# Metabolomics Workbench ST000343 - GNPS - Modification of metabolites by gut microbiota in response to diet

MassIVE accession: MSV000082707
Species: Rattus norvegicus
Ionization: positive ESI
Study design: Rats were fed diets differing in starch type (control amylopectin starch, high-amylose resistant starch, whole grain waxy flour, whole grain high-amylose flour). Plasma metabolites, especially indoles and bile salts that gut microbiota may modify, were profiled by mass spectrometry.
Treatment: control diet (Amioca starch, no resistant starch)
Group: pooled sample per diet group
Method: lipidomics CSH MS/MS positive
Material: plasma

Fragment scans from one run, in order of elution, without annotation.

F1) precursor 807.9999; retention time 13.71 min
	807.9962(999)
	691.3106(239)
	671.8427(134)
	543.9247(326)
	528.8981(95)
	459.1161(87)
	350.1638(110)
	344.0320(94)
	342.2137(193)
	249.9808(111)

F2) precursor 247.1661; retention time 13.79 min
	241.8379(69)
	234.1640(57)
	188.1134(177)
	173.9545(64)
	151.0992(63)
	149.0796(94)
	138.9346(56)
	63.8855(69)
	48.0390(57)
	42.0304(999)

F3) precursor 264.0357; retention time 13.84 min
	250.2619(81)
	246.0287(178)
	116.0461(53)
	106.1242(72)
	106.0634(999)
	98.8828(77)
	93.0580(951)
	79.0732(168)
	79.0539(300)
	77.9049(77)

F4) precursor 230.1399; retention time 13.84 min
	230.1386(243)
	172.0885(252)
	172.0512(310)
	171.0845(457)
	148.0852(999)
	148.0088(252)
	123.0796(306)
	106.0713(244)
	93.0731(223)
	93.0551(331)

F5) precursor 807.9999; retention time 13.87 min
	808.0018(999)
	800.4781(153)
	796.3886(106)
	685.4134(104)
	676.0015(216)
	584.6739(105)
	543.6721(489)
	500.0162(115)
	423.9589(110)
	258.9279(267)

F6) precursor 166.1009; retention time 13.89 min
	124.0946(179)
	123.0738(199)
	95.0806(120)
	95.0537(233)
	94.9322(110)
	77.0345(577)
	43.9159(112)
	42.0546(170)
	42.0338(999)
	41.0363(734)

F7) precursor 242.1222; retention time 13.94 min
	152.0498(161)
	150.0350(127)
	132.0522(104)
	106.0642(999)
	104.0454(104)
	93.0874(115)
	93.0582(591)
	78.9853(181)
	78.0295(127)
	66.0509(131)

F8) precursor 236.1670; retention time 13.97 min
	221.0442(136)
	218.0409(130)
	215.9519(160)
	146.8646(131)
	122.0771(999)
	118.9453(132)
	114.0888(121)
	95.0589(488)
